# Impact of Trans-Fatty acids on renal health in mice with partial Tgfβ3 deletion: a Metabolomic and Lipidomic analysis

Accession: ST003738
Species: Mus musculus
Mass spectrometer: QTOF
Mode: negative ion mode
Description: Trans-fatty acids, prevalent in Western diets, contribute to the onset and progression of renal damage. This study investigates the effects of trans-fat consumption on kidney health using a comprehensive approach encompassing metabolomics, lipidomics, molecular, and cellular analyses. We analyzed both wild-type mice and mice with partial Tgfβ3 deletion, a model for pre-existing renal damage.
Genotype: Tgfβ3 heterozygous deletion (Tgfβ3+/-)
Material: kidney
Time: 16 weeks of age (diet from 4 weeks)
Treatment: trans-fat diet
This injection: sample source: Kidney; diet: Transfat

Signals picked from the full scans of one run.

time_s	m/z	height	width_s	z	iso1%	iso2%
233	552.367	2.8e3	23	1	33	-
233	449.164	2.4e3	9	1	32	-
233	480.181	2.3e3	8	1	37	-
233	371.221	2.0e3	8	-	-	-
233	437.213	1.9e3	8	1	37	-
233	698.424	1.6e3	12	1	51	-
233	427.228	1.3e3	9	-	-	-
233	482.148	1.2e3	19	-	-	-
233	415.135	9.0e2	13	-	-	-
234	413.212	2.7e3	9	1	27	-
234	465.207	2.1e3	9	1	32	-
234	618.217	1.5e3	12	-	-	-
234	389.210	1.4e3	12	-	-	-
234	409.192	1.1e3	14	-	-	-
234	427.172	1.1e3	9	-	-	-
234	433.191	1.0e3	9	-	-	-
234	505.204	9.8e2	8	-	-	-
235	494.161	2.1e3	9	1	51	-
235	622.337	1.2e3	14	-	-	-
235	446.155	9.3e2	12	-	-	-
236	347.220	1.3e3	8	-	-	-
236	466.167	1.2e3	12	-	-	-
237	654.370	1.4e3	24	1	46	-
239	678.399	9.4e2	24	-	-	-
243	636.351	1.7e3	18	-	-	-
244	349.242	1.2e3	9	-	-	-
244	296.992	9.0e2	56	-	-	-
245	546.282	1.4e3	25	1	40	-
245	262.913	9.4e2	127	-	-	-
246	239.905	1.6e3	94	-	-	-
246	68.996	9.5e2	202	-	-	-
247	623.217	1.2e3	24	1	58	-
247	152.994	1.0e3	52	-	-	-
247	248.963	1.0e3	37	-	-	-
248	170.871	9.1e2	39	-	-	-
248	438.271	8.9e2	21	-	-	-
249	221.969	9.0e2	10	-	-	-
251	437.268	2.1e3	34	-	-	-
251	235.926	1.8e3	48	-	-	-
254	262.858	9.7e2	39	-	-	-
255	352.859	1.8e3	72	-	-	-
255	409.272	1.4e3	24	-	-	-
255	237.020	1.1e3	159	-	-	-
255	96.939	9.1e2	22	-	-	-
256	131.897	9.0e2	184	-	-	-
257	620.356	2.5e3	17	1	36	-
257	281.967	1.2e3	48	-	-	-
257	606.376	9.4e2	25	-	-	-
258	180.917	1.5e3	71	-	-	-
259	419.256	3.1e3	14	1	26	-
259	255.942	9.7e2	25	-	-	-
260	310.965	2.0e3	122	-	-	-
263	481.206	2.1e3	9	1	32	-
263	363.214	1.2e3	11	-	-	-
263	518.091	1.0e3	10	-	-	-
264	365.209	2.9e3	9	-	-	-
264	594.217	2.9e3	11	1	46	27
264	323.221	2.5e3	9	-	-	-
264	385.191	2.2e3	13	1	24	-
264	460.213	1.8e3	12	-	-	-
264	436.133	1.7e3	11	-	-	-
264	463.232	1.6e3	10	-	-	-
264	442.167	1.6e3	10	-	-	-
264	455.207	1.5e3	8	-	-	-
264	377.229	1.4e3	7	-	-	-
264	510.160	1.2e3	13	-	-	-
264	437.231	1.1e3	11	-	-	-
264	426.103	1.1e3	7	-	-	-
264	531.122	1.1e3	7	-	-	-
264	565.264	1.1e3	13	-	-	-
264	441.194	1.0e3	8	-	-	-
264	356.165	9.5e2	12	-	-	-
264	520.198	9.3e2	10	-	-	-
264	469.151	8.8e2	11	-	-	-
265	403.228	2.9e3	10	1	32	-
265	422.153	1.6e3	9	-	-	-
265	391.135	1.6e3	10	1	31	38
265	357.172	1.5e3	13	-	-	-
265	492.186	1.5e3	10	-	-	-
265	418.165	1.5e3	9	-	-	-
265	656.396	1.1e3	10	-	-	-
265	627.440	1.1e3	6	-	-	-
265	384.162	1.1e3	8	-	-	-
265	150.915	1.0e3	162	-	-	-
265	313.181	9.6e2	15	-	-	-
265	438.132	9.1e2	6	-	-	-
265	347.145	8.8e2	10	-	-	-
265	491.246	8.8e2	14	-	-	-
267	467.189	1.2e3	10	-	-	-
268	218.868	1.2e3	243	-	-	-
268	563.091	1.2e3	12	-	-	-
268	668.236	1.1e3	10	-	-	-
272	594.377	1.3e3	12	-	-	-
275	451.283	2.0e3	21	-	-	-
277	221.974	1.2e3	15	-	-	-
279	202.929	9.8e2	83	-	-	-
280	281.968	1.3e3	23	-	-	-
280	182.897	9.3e2	106	-	-	-
281	502.224	3.2e3	9	1	26	-
281	625.105	9.6e2	279	-	-	-
